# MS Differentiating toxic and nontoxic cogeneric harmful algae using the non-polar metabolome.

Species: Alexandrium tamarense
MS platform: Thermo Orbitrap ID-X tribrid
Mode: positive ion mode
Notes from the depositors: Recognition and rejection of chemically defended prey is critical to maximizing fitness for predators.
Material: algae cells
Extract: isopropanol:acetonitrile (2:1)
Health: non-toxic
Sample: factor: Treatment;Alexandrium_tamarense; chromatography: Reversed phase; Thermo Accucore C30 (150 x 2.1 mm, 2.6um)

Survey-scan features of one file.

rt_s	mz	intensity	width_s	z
65	852.632	2.2e6	3	1
65	1213.869	6.0e5	3	1
65	446.311	3.3e5	3	1
66	710.426	8.1e5	3	1
66	558.421	2.8e5	4	1
66	682.395	7.2e5	4	1
67	558.385	2.8e5	3	1
67	514.359	3.5e5	3	1
67	470.332	3.0e5	3	1
68	516.332	1.5e6	4	1
68	437.193	1.4e6	4	1
68	503.312	1.3e6	4	1
68	459.249	1.1e6	4	-
68	702.494	9.9e5	3	1
68	486.266	7.2e5	4	1
68	488.301	6.3e5	4	1
68	1069.716	5.6e5	4	1
68	442.259	5.4e5	4	1
68	504.276	3.2e5	4	1
68	474.285	2.9e5	4	1
68	453.167	2.9e5	4	-
69	397.201	4.9e5	4	1
69	473.265	3.1e5	4	1
69	1086.743	3.2e5	4	-
70	244.264	8.4e5	4	1
70	658.468	2.9e5	3	1
70	623.112	2.8e5	3	-
71	354.984	6.8e5	3	-
71	271.144	4.0e5	3	1
71	432.251	2.4e6	3	1
71	387.193	1.2e6	3	1
71	474.298	5.8e5	4	1
71	488.314	4.9e5	3	1
71	662.463	4.6e5	4	1
72	758.563	3.3e5	6	1
72	332.316	4.8e5	3	1
72	846.615	4.0e5	6	1
72	890.641	3.8e5	5	1
72	802.589	3.8e5	6	1
72	934.667	3.4e5	4	1
72	714.536	2.9e5	5	1
73	958.552	7.1e5	8	1
74	372.274	2.5e6	4	1
74	695.325	5.2e5	3	1
74	217.159	4.5e5	3	1
74	337.237	4.5e5	3	1
74	414.321	3.7e5	6	1
74	277.180	3.6e5	4	1
74	295.190	2.7e5	4	1
75	508.327	1.0e6	3	1
75	696.411	5.1e5	6	1
76	724.442	1.0e6	6	1
76	437.193	9.4e5	8	1
76	271.144	2.8e5	3	1
76	528.374	2.8e5	3	1
77	361.342	3.9e5	3	1
77	362.975	3.3e5	3	-
79	492.353	8.3e5	3	1
79	1069.717	7.9e5	4	1
79	720.417	7.6e5	3	1
79	351.253	3.5e5	4	1
79	851.398	3.0e5	7	1
79	1086.743	2.9e5	4	1
79	493.375	2.8e5	3	1
79	697.341	2.5e6	3	1
79	552.411	1.1e6	4	1
79	596.437	8.1e5	4	1
79	640.463	4.3e5	4	1
79	1091.698	3.3e5	3	1
79	360.311	3.3e5	5	1
80	508.384	1.2e6	4	1
80	464.358	1.1e6	4	1
80	304.285	8.1e5	5	1
80	420.332	5.4e5	4	1
81	510.343	1.7e6	3	1
81	958.552	1.4e6	3	1
81	304.300	1.0e6	3	1
81	887.494	4.7e5	3	1
81	448.327	4.6e5	3	1
81	492.390	3.8e5	4	1
81	905.505	3.8e5	4	1
81	448.363	3.4e5	4	1
82	877.468	3.5e5	4	1
84	806.438	3.5e5	4	1
84	492.353	2.7e6	4	1
86	493.280	6.2e5	4	1
86	458.288	5.5e5	3	1
86	500.335	4.1e5	4	1
86	556.348	3.1e6	3	1
86	349.237	2.4e6	3	1
86	1043.555	7.8e5	3	1
86	257.190	7.2e5	3	1
86	511.290	6.9e5	3	1
86	536.358	4.8e5	3	-
86	512.358	3.6e5	3	1
86	331.227	3.5e5	3	1
87	692.416	2.9e6	4	1
87	664.384	9.1e5	4	1
87	637.229	6.9e5	3	1
87	629.347	5.9e5	4	1
88	669.340	3.3e5	4	1
88	542.390	3.4e5	3	1
89	525.344	1.6e6	3	1
90	718.401	8.4e5	4	1
91	724.442	7.7e5	7	1
91	553.208	3.6e5	4	1
91	536.358	2.2e6	4	1
91	398.326	3.1e5	3	1
91	293.211	3.1e5	4	1
92	388.212	1.0e6	3	1
92	752.473	8.0e5	4	1
92	513.306	6.9e5	3	1
92	259.206	3.8e5	3	1
92	1047.586	3.5e5	3	-
92	677.379	3.3e5	3	1
93	512.358	2.6e6	3	1
93	351.253	2.4e6	3	1
93	558.364	2.1e6	3	1
93	589.313	3.1e5	3	1
93	267.172	7.1e5	3	1
93	354.277	2.8e5	3	-
94	272.295	4.5e5	3	1
94	355.248	3.2e5	3	1
94	907.698	2.2e6	3	1
94	484.324	1.4e6	3	1
94	365.269	9.1e5	3	1
94	305.211	6.1e5	3	1
94	323.222	5.4e5	3	1
94	456.369	4.5e5	3	1
94	377.230	3.8e5	3	1
94	646.326	3.8e5	4	1
95	929.680	1.7e6	3	1
95	665.437	1.0e6	3	1
95	476.358	4.1e5	3	1
96	332.331	5.4e5	3	-
97	316.321	2.3e6	4	1
97	355.224	2.9e5	3	-
97	584.356	2.6e6	3	1
97	546.364	6.0e5	4	1
98	277.180	8.3e5	2	1
98	428.337	2.7e6	3	1
98	309.206	1.8e6	3	1
98	442.353	1.7e6	3	1
98	341.232	1.3e6	3	1
98	337.237	1.1e6	4	1
98	928.620	6.0e5	4	1
98	473.327	5.1e5	3	2
98	495.340	3.0e5	4	2
98	385.270	2.9e5	3	-
98	414.321	2.8e5	2	-
99	884.594	1.4e6	4	1
99	708.411	7.6e5	3	1
99	363.214	6.6e5	3	1
99	358.259	5.3e5	3	1
99	680.379	5.3e5	4	1
99	972.647	3.3e5	4	1
99	840.568	2.8e6	3	1
99	421.233	1.2e6	3	1
99	472.340	6.6e5	3	1
99	443.288	4.8e5	3	1
99	299.162	4.4e5	3	-
99	451.314	4.2e5	3	2
99	556.406	3.4e5	3	1
99	514.387	3.1e5	3	-
100	512.379	3.3e5	3	-
101	301.141	1.1e6	2	1
101	205.086	1.1e6	3	1
101	354.984	5.3e5	3	-
101	324.217	4.1e5	3	-
101	748.542	2.9e5	5	-
101	704.516	3.7e5	3	-
102	660.489	6.7e5	3	1
102	422.303	3.1e5	4	-
102	616.463	1.4e6	3	1
102	669.419	4.4e5	2	-
102	581.366	3.5e5	3	-
103	532.385	2.9e6	3	1
103	332.331	2.6e6	3	1
103	625.392	4.4e5	2	-
103	1707.090	4.1e5	3	-
103	558.601	3.8e5	3	-
103	1176.652	3.8e5	2	-
103	560.359	3.3e5	4	-
103	173.449	5.6e5	4	-
103	581.347	5.6e5	3	2
103	377.269	4.6e5	3	-
103	646.326	4.4e5	4	-
103	566.185	4.1e5	3	-
103	865.039	3.3e5	3	2
104	556.349	2.3e6	3	1
104	488.358	2.0e6	3	1
104	173.448	6.3e5	4	-
104	489.340	6.0e5	2	-
104	606.381	3.7e5	4	-
104	1851.253	3.1e5	4	-
104	445.314	1.2e6	3	1
104	444.332	8.5e5	4	1
104	423.332	8.1e5	2	-
104	680.379	7.1e5	7	-
104	512.416	4.0e5	4	-
104	630.349	3.8e5	3	-
105	401.287	1.1e6	3	-
105	652.343	4.8e5	6	-
106	379.305	2.4e6	3	1
106	468.389	1.5e6	3	1
106	422.384	8.8e5	3	-
106	596.343	8.5e5	3	1
106	326.355	5.3e5	3	1
106	646.395	4.5e5	7	1
106	674.426	2.9e5	2	-
106	336.311	2.7e6	4	1
106	291.253	2.7e6	3	1
106	520.384	1.4e6	3	1
106	308.280	1.2e6	3	1
106	357.261	6.3e5	3	1
106	466.410	3.1e5	4	-
107	752.473	3.7e5	8	1
108	692.416	2.5e6	6	1
108	664.385	1.3e6	10	1
108	708.411	1.0e6	4	1
108	669.340	4.7e5	7	1
108	476.358	7.7e5	4	1
108	641.420	5.3e5	5	1
108	482.332	4.0e5	3	1
108	734.463	3.3e5	7	1
109	612.411	1.3e6	4	1
109	746.526	3.2e5	3	1
110	702.500	4.8e5	3	1
110	524.361	3.2e5	3	2
111	942.636	4.7e5	3	1
111	480.335	3.9e5	3	2
111	986.662	3.4e5	3	1
111	502.348	3.0e5	4	2
111	326.378	2.9e5	3	1
111	679.276	1.5e6	3	1
111	658.474	9.3e5	3	1
112	614.447	1.5e6	3	1
112	854.584	8.8e5	3	1
112	284.331	8.1e5	3	1
112	898.610	7.2e5	4	1
112	343.332	5.7e5	5	1
112	298.274	4.5e5	4	1
112	280.264	4.1e5	3	1
112	570.421	2.3e6	3	1
112	810.558	9.7e5	4	1
113	526.395	2.2e6	3	1
113	578.405	5.7e5	3	1
113	718.531	2.8e5	3	1
113	766.531	1.3e6	3	1
113	674.505	4.4e5	3	1
113	510.400	3.9e5	3	1
113	500.348	3.5e5	3	2
113	352.285	3.1e5	3	-
114	722.505	1.4e6	3	1
114	712.442	1.3e6	6	1
114	482.369	1.2e6	3	1
114	701.246	6.6e5	3	1
114	512.356	6.2e5	3	1
114	418.353	6.2e5	6	1
114	395.277	4.8e5	5	1
114	307.227	4.3e5	3	1
114	678.479	1.8e6	3	1
114	586.453	6.0e5	3	1
114	626.426	4.5e5	3	1
114	630.479	4.4e5	3	1
114	428.337	3.8e5	3	1
114	534.400	3.6e5	3	1
114	422.348	3.5e5	3	1
114	663.170	3.3e5	3	1
114	466.374	3.3e5	4	1
115	634.453	1.6e6	3	1
115	590.426	1.4e6	3	1
115	474.358	1.1e6	3	1
115	542.426	7.7e5	3	-
115	582.364	4.9e5	3	1
115	656.416	4.0e5	3	-
115	391.262	3.3e5	3	-
115	1265.374	3.3e5	2	1
115	365.247	1.1e6	3	1
115	498.400	5.7e5	3	1
116	647.175	1.5e6	4	1
116	546.400	1.3e6	4	1
116	581.399	1.2e6	5	1
116	1249.379	1.1e6	3	1
116	438.343	8.2e5	5	1
116	642.220	7.7e5	4	1
116	666.220	7.1e5	4	1
116	726.458	4.0e5	5	1
116	1271.361	2.7e5	3	1
117	391.263	2.2e6	3	1
117	685.251	2.2e6	4	1
117	625.193	1.5e6	4	1
117	730.441	1.3e6	4	1
117	360.363	6.6e5	3	1
117	670.251	5.7e5	4	1
117	454.374	5.5e5	3	1
117	402.358	4.2e5	3	1
117	390.255	4.0e5	2	-
117	502.374	9.1e5	3	1
117	556.384	6.8e5	4	1
117	760.542	6.2e5	3	1
117	410.348	4.4e5	3	1
117	492.353	3.9e5	3	1
118	716.516	1.2e6	3	1
118	458.348	6.8e5	3	1
118	470.384	1.9e6	2	1
118	337.237	1.2e6	3	1
118	369.264	8.8e5	3	1
118	386.290	7.2e5	3	1
118	394.316	6.0e5	3	1
118	365.269	6.0e5	3	1
118	373.253	5.9e5	3	1
118	391.246	5.0e5	3	-
118	305.211	4.6e5	3	-
118	442.353	3.5e5	3	-
119	672.489	2.5e6	3	1
119	325.358	9.9e5	3	1
119	966.582	4.5e5	3	-
120	590.390	9.6e5	4	1
120	1142.712	3.4e5	2	-
120	952.678	3.0e5	3	1
120	485.356	2.9e5	3	-
120	840.477	2.7e6	3	1
120	908.652	5.9e5	3	1
120	580.343	4.5e5	4	-
120	686.448	3.3e5	5	1
120	463.343	2.9e5	2	-
121	979.741	2.3e6	2	1
121	820.600	1.5e6	3	1
121	1001.722	1.2e6	2	1
121	864.626	1.2e6	2	1
122	570.358	1.3e6	3	1
122	1279.247	9.6e5	3	1
122	712.463	6.7e5	4	1
122	652.442	4.8e5	3	1
122	480.157	1.7e6	3	1
122	630.379	1.6e6	4	1
122	371.101	1.5e6	3	1
122	978.085	1.3e6	2	1
122	445.120	1.3e6	3	1
122	728.425	1.0e6	4	1
122	297.083	1.0e6	3	-
122	517.310	9.9e5	3	1
122	223.064	8.1e5	3	-
122	978.587	7.6e5	3	2
122	966.045	7.2e5	3	2
122	571.342	5.8e5	4	1
122	181.122	5.8e5	3	-
122	595.342	5.7e5	3	1
122	173.448	5.2e5	4	-
122	662.405	4.9e5	4	2
122	630.355	4.6e5	3	-
122	281.051	4.4e5	2	-
122	299.062	4.1e5	3	-
122	645.256	2.9e5	5	-
123	732.547	2.6e6	3	1
123	776.573	1.8e6	4	1
123	464.130	1.5e6	3	-
123	508.188	1.2e6	3	1
123	604.406	9.2e5	3	1
123	602.427	7.1e5	6	1
123	977.583	5.6e5	3	-
123	173.449	4.1e5	3	-
123	630.421	3.5e5	8	-
123	361.222	3.4e5	3	-
123	948.571	3.3e5	3	1
123	1306.777	6.8e5	4	1
123	656.437	6.8e5	4	1
123	719.471	6.6e5	4	1
123	752.474	5.6e5	4	1
123	1283.701	4.4e5	5	1
123	501.340	4.3e5	3	-
123	760.500	2.8e5	3	-
123	309.242	2.8e5	4	-
123	658.453	2.8e5	3	-
124	514.363	7.7e5	3	2
124	502.316	5.8e5	3	1
124	617.384	3.6e5	3	1
124	524.416	3.6e5	3	-
124	507.272	3.0e5	2	-
124	670.453	3.0e5	8	-
124	766.489	2.9e5	3	1
124	588.411	1.6e6	4	1
124	530.348	1.2e6	3	1
124	615.405	9.5e5	4	-
124	480.390	9.5e5	3	1
124	485.290	3.9e5	3	1
124	522.436	3.3e5	2	-
124	319.334	2.9e5	7	-
125	391.263	1.5e6	3	1
125	607.183	7.7e5	3	1
125	516.389	7.2e5	4	1
125	457.314	5.0e5	4	1
125	520.355	1.0e6	3	1
125	758.505	6.4e5	3	1
125	562.402	6.2e5	3	1
125	656.235	4.2e5	3	1
125	576.418	3.4e5	3	1
125	611.214	3.2e5	2	-
125	373.253	2.8e5	4	-
